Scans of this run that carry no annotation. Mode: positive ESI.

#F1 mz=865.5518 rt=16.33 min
313.2336 = 403,
353.2507 = 343,
371.2617 = 207,
461.2116 = 193,
521.2533 = 242,
535.2938 = 765,
536.3091 = 999,
537.3076 = 495,
538.3315 = 204,
539.2238 = 319

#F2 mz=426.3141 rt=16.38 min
101.0585 = 152,
105.0678 = 151,
353.2441 = 395,
355.2616 = 779,
356.2664 = 179,
373.2729 = 999,
374.2770 = 256,
396.2900 = 764,
397.2919 = 486,
424.2819 = 220

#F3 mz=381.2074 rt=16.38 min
91.0501 = 491,
262.1050 = 633,
268.1089 = 473,
273.1827 = 455,
291.1846 = 857,
316.0864 = 443,
317.2184 = 538,
318.2242 = 999,
347.2107 = 615,
379.2516 = 514

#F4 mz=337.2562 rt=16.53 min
101.0560 = 999,
110.0565 = 196,
115.0461 = 214,
119.0904 = 254,
309.2149 = 202,
319.2338 = 352,
319.3263 = 196,
320.2441 = 578,
332.2087 = 237,
335.2370 = 300

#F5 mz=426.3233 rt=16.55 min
105.0682 = 64,
107.0849 = 42,
119.0843 = 58,
145.1018 = 32,
337.2523 = 54,
355.2639 = 999,
356.2664 = 216,
371.2577 = 55,
373.2749 = 389,
374.2764 = 78

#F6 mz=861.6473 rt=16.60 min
355.2669 = 279,
363.3015 = 401,
364.3094 = 256,
381.3141 = 999,
382.3178 = 797,
399.3268 = 505,
400.3231 = 692,
417.3394 = 595,
418.3387 = 513,
438.3173 = 264

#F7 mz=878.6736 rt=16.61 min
355.2617 = 366,
381.3154 = 660,
382.3169 = 999,
383.3208 = 368,
417.3341 = 466,
418.3381 = 563,
470.3810 = 629,
471.3879 = 730,
862.6477 = 928,
863.6469 = 958

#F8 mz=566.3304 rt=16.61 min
310.1703 = 8,
338.1758 = 13,
355.2714 = 14,
378.2032 = 8,
534.3071 = 8,
538.3286 = 14,
548.3053 = 9,
550.2862 = 21,
551.2931 = 13,
566.3252 = 999

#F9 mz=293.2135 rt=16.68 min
91.0486 = 152,
95.0830 = 214,
109.0833 = 123,
121.0949 = 217,
123.1152 = 142,
273.1878 = 999,
274.0895 = 120,
274.1929 = 437,
275.1903 = 303,
293.2107 = 158

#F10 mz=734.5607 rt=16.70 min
255.2094 = 89,
326.2627 = 134,
355.2617 = 785,
356.2671 = 264,
373.2732 = 411,
374.2760 = 97,
426.3214 = 999,
427.3210 = 289,
717.5291 = 297,
718.5298 = 136

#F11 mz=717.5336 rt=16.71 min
273.2166 = 155,
275.2052 = 122,
295.2258 = 115,
309.2057 = 269,
311.2177 = 184,
351.2104 = 147,
355.2621 = 999,
356.2690 = 119,
373.2744 = 884,
374.2761 = 193

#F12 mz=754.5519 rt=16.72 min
293.2102 = 138,
295.2249 = 340,
311.2218 = 959,
312.2225 = 216,
313.2364 = 999,
314.2394 = 172,
346.2595 = 359,
351.2148 = 170,
355.2632 = 251,
426.3174 = 272

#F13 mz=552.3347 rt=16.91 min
105.0350 = 999,
123.0502 = 245,
355.2611 = 149,
412.2818 = 458,
413.2875 = 265,
516.3157 = 158,
534.3254 = 963,
535.3224 = 360,
536.3360 = 131,
552.3403 = 451

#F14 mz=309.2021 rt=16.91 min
109.0863 = 130,
264.0664 = 112,
273.1828 = 196,
275.2041 = 695,
291.1960 = 249,
292.0620 = 999,
293.0784 = 183,
293.2075 = 768,
307.1741 = 184,
309.2042 = 254

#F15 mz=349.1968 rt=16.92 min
91.0479 = 98,
277.2178 = 452,
278.2150 = 85,
279.2388 = 48,
287.1992 = 43,
294.2123 = 234,
295.2228 = 999,
296.2287 = 159,
313.2407 = 93,
349.1971 = 711

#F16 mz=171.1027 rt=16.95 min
96.0049 = 76,
109.1250 = 154,
116.1030 = 999,
116.8492 = 52,
116.9167 = 42,
117.1110 = 199,
126.0741 = 144,
130.0691 = 89,
130.1555 = 180,
131.1473 = 118

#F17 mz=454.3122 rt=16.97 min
337.2550 = 163,
354.2808 = 368,
355.2626 = 999,
356.2651 = 318,
371.2561 = 141,
373.2751 = 389,
374.2747 = 114,
382.2712 = 125,
383.2642 = 119,
452.2796 = 108

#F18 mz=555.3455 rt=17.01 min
355.2640 = 180,
356.2699 = 57,
357.2747 = 53,
373.2758 = 63,
412.2853 = 78,
430.2958 = 144,
536.3369 = 57,
537.3123 = 72,
553.3419 = 53,
555.3427 = 999

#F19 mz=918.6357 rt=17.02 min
355.2646 = 391,
356.2666 = 397,
357.2709 = 293,
381.3165 = 544,
399.3288 = 457,
417.3229 = 435,
468.3285 = 569,
469.3401 = 729,
470.3667 = 999,
471.3906 = 336

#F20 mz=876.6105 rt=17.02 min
355.2543 = 288,
356.2644 = 391,
373.2692 = 314,
374.2706 = 279,
381.3139 = 740,
399.3235 = 273,
426.3225 = 360,
429.2666 = 319,
470.3841 = 999,
471.3847 = 362

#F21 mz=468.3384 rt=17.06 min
105.0650 = 118,
355.2637 = 999,
356.2656 = 259,
373.2724 = 534,
374.2752 = 130,
381.3143 = 242,
397.3095 = 193,
399.3240 = 203,
415.3221 = 156,
417.3363 = 87

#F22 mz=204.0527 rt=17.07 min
92.0451 = 173,
103.0502 = 59,
105.8807 = 63,
110.9854 = 171,
116.0391 = 53,
117.0630 = 93,
120.0455 = 999,
121.0663 = 67,
130.0568 = 85,
134.0532 = 104

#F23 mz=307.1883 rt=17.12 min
91.0521 = 258,
105.0760 = 250,
108.0422 = 999,
109.0949 = 368,
126.0553 = 491,
266.2137 = 876,
273.1884 = 266,
289.1777 = 274,
291.1953 = 684,
305.1661 = 659

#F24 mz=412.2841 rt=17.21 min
112.0216 = 96,
130.1520 = 86,
133.1034 = 91,
136.0584 = 89,
269.1714 = 94,
295.2462 = 161,
319.2349 = 105,
337.2572 = 454,
393.0923 = 122,
412.2899 = 999

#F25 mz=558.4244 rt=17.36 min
110.0602 = 209,
117.0922 = 297,
130.0403 = 123,
291.2156 = 249,
309.2218 = 226,
349.2571 = 108,
407.2974 = 110,
430.2819 = 178,
541.3916 = 999,
542.4108 = 186

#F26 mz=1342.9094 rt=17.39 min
430.2955 = 999,
431.2990 = 361,
432.3069 = 110,
448.3074 = 755,
449.3091 = 258,
450.3168 = 114,
895.6046 = 980,
896.6069 = 624,
897.6147 = 346,
898.6198 = 134

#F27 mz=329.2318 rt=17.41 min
91.0520 = 92,
95.0779 = 143,
105.0742 = 162,
107.0835 = 109,
109.1002 = 92,
275.1961 = 999,
276.2041 = 155,
293.2103 = 859,
294.2137 = 85,
311.2245 = 144

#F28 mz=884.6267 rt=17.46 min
337.2466 = 334,
414.2948 = 359,
430.3008 = 392,
431.2950 = 414,
440.2973 = 276,
448.3107 = 964,
449.3083 = 999,
450.3161 = 347,
451.3232 = 249,
470.2849 = 268

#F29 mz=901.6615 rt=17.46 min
338.2544 = 344,
414.3032 = 413,
430.3010 = 594,
431.2957 = 791,
448.2994 = 796,
449.3076 = 488,
450.3139 = 999,
465.3379 = 326,
466.3295 = 333,
470.2936 = 547

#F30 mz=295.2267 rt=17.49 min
91.0499 = 345,
95.0812 = 437,
96.0869 = 370,
105.0786 = 326,
106.0743 = 251,
107.0768 = 236,
109.0997 = 567,
115.0467 = 246,
277.2108 = 999,
295.2275 = 885

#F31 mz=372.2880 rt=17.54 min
105.0652 = 150,
107.0860 = 82,
295.2284 = 75,
319.2441 = 251,
337.2516 = 711,
338.2585 = 307,
354.2791 = 936,
355.2667 = 999,
356.2687 = 165,
372.2841 = 601

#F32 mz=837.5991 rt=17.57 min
356.2645 = 179,
412.2830 = 208,
414.2877 = 200,
430.2921 = 542,
431.2967 = 793,
448.3056 = 999,
449.3064 = 688,
450.3075 = 419,
470.2888 = 187,
508.2653 = 186

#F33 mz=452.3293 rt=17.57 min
353.2454 = 501,
371.2627 = 224,
381.2741 = 262,
383.2932 = 287,
399.2761 = 999,
401.2852 = 166,
414.3012 = 448,
417.2635 = 608,
418.2661 = 165,
432.2965 = 224

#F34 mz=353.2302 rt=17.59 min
98.0543 = 46,
105.0597 = 42,
109.0982 = 47,
275.2003 = 44,
292.2181 = 42,
335.2202 = 360,
336.2264 = 54,
337.2473 = 44,
351.2135 = 315,
353.2292 = 999

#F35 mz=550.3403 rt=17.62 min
119.0818 = 103,
337.2469 = 71,
355.2660 = 999,
356.2712 = 213,
371.2734 = 85,
373.2728 = 984,
374.2768 = 263,
481.2823 = 73,
499.2918 = 90,
517.3161 = 83

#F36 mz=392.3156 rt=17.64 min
107.0846 = 56,
133.1006 = 41,
321.2571 = 160,
322.2620 = 47,
338.2720 = 43,
339.2679 = 263,
340.2726 = 98,
355.2660 = 40,
356.2950 = 999,
357.2974 = 208

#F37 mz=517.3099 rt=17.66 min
105.0697 = 51,
337.2549 = 109,
338.2433 = 69,
355.2628 = 999,
356.2681 = 243,
357.2679 = 79,
372.2631 = 62,
373.2693 = 165,
374.2750 = 61,
463.2797 = 67

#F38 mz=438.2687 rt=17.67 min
97.0596 = 152,
311.2032 = 161,
339.1972 = 480,
351.2368 = 137,
383.2565 = 172,
392.2541 = 999,
393.2545 = 209,
403.2570 = 163,
422.2317 = 142,
436.2798 = 197

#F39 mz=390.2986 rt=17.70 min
105.0676 = 172,
319.2401 = 193,
337.2537 = 900,
338.2563 = 291,
339.2647 = 215,
354.2795 = 648,
355.2658 = 999,
356.2874 = 749,
372.2898 = 915,
373.2896 = 242

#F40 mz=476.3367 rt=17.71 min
105.0628 = 78,
295.2158 = 58,
337.2545 = 173,
355.2614 = 246,
356.2637 = 110,
440.3179 = 220,
441.3175 = 62,
442.3340 = 47,
458.3255 = 999,
459.3282 = 213

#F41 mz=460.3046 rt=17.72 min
103.0553 = 160,
120.0811 = 999,
277.2146 = 431,
295.2297 = 809,
296.2258 = 135,
380.3227 = 173,
396.2888 = 690,
414.3040 = 273,
424.2776 = 193,
442.2830 = 215

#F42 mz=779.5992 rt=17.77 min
337.2540 = 310,
351.2134 = 999,
352.2177 = 131,
354.2774 = 171,
355.2667 = 335,
372.2897 = 586,
373.2918 = 193,
390.2993 = 974,
391.3017 = 343,
779.5944 = 217

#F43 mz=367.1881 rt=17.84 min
47.0457 = 504,
105.0685 = 378,
109.1028 = 285,
112.0409 = 999,
126.0513 = 350,
140.0410 = 308,
333.1640 = 429,
349.1512 = 434,
349.2681 = 308,
365.2110 = 640

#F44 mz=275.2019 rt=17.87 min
86.0972 = 444,
105.0552 = 688,
107.0427 = 610,
109.0726 = 433,
117.0709 = 999,
131.0621 = 433,
133.0548 = 455,
144.0756 = 488,
147.0836 = 555,
187.0859 = 510

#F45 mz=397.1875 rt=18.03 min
280.1440 = 999,
281.1516 = 209,
282.1407 = 51,
308.1354 = 137

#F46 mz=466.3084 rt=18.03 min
105.0709 = 308,
353.2399 = 713,
354.2472 = 262,
371.2638 = 325,
412.2794 = 511,
413.2832 = 602,
429.3103 = 266,
430.2903 = 999,
431.2953 = 345,
466.3103 = 893

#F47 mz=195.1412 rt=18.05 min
95.0776 = 999,
98.0636 = 230,
108.0955 = 230,
110.0580 = 304,
115.0498 = 253,
119.0889 = 207,
121.0631 = 207,
122.1005 = 459,
124.1052 = 281,
135.0872 = 195

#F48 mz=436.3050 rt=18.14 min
105.0674 = 109,
277.2193 = 107,
374.2656 = 999,
375.2743 = 190,
385.2877 = 209,
398.3076 = 274,
400.2856 = 402,
403.2470 = 179,
418.2465 = 445,
419.2327 = 127

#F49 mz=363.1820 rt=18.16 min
110.0863 = 666,
121.0979 = 666,
159.0885 = 709,
263.1407 = 898,
273.1772 = 695,
290.1511 = 666,
293.2072 = 941,
311.2116 = 999,
329.2057 = 695,
361.1179 = 753

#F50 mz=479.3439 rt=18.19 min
105.0603 = 61,
319.2372 = 58,
337.2553 = 93,
355.2619 = 115,
409.3079 = 153,
426.2994 = 773,
427.3070 = 200,
444.3086 = 999,
445.3138 = 315,
462.3203 = 108

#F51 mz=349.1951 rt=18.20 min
105.0761 = 76,
275.2008 = 76,
277.2077 = 89,
293.2092 = 167,
294.2126 = 731,
295.2131 = 421,
311.2193 = 165,
312.2224 = 807,
313.2274 = 351,
349.1975 = 999

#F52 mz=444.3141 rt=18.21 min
110.0568 = 399,
293.2133 = 918,
311.2133 = 624,
355.2705 = 409,
393.2845 = 534,
410.2595 = 584,
411.2686 = 659,
426.2884 = 958,
428.3215 = 415,
442.2897 = 999

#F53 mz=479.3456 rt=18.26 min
337.2448 = 103,
355.2542 = 57,
409.3030 = 64,
426.2972 = 539,
427.3015 = 321,
428.3070 = 107,
444.3072 = 999,
445.3147 = 215,
446.3161 = 60,
462.3206 = 73

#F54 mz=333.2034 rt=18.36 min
91.0485 = 32,
105.0335 = 23,
107.0797 = 44,
122.0780 = 27,
281.1916 = 27,
299.1979 = 48,
313.2066 = 25,
317.2127 = 65,
331.2016 = 34,
333.2025 = 999

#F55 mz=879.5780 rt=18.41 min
412.2839 = 49,
441.2227 = 44,
451.2785 = 999,
452.2864 = 993,
453.2827 = 379,
454.2881 = 118,
455.3088 = 190,
464.2865 = 42,
465.2684 = 51,
598.3269 = 42

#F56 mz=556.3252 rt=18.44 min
337.2539 = 255,
338.2570 = 117,
355.2628 = 416,
366.2662 = 135,
384.2860 = 144,
412.2845 = 999,
413.2866 = 314,
430.2933 = 825,
431.2988 = 255,
542.3084 = 100

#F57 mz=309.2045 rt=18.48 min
105.0666 = 204,
266.1279 = 496,
273.1829 = 999,
274.1838 = 278,
275.1997 = 173,
291.1986 = 419,
292.2016 = 154,
293.2114 = 138,
307.1828 = 235,
309.2085 = 313

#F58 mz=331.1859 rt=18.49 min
98.9810 = 999,
105.0631 = 79,
275.1959 = 59,
276.2092 = 67,
277.2172 = 81,
279.2698 = 55,
288.1263 = 64,
293.2045 = 148,
295.2186 = 51,
331.1838 = 612

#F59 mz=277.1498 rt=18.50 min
93.0678 = 461,
107.0825 = 750,
109.0948 = 355,
117.0659 = 423,
121.0307 = 999,
140.0512 = 355,
173.9727 = 528,
184.8548 = 375,
248.0572 = 432,
249.0377 = 375

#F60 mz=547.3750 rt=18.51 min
305.1777 = 352,
307.1888 = 438,
337.2546 = 241,
353.2321 = 257,
355.2666 = 285,
367.2213 = 250,
412.2791 = 999,
413.2804 = 406,
529.3496 = 504,
545.2654 = 609

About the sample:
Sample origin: Microbacteriaceae
Acquired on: micrOTOF-Q II
Sample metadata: extract: ethyl acetate; setting: marine, Antarctica; medium: A1 liquid medium; method: C18 reverse phase, ESI positive, micrOTOF-Q II; insecticidal activity class: C; material: bacterial culture extract
Title: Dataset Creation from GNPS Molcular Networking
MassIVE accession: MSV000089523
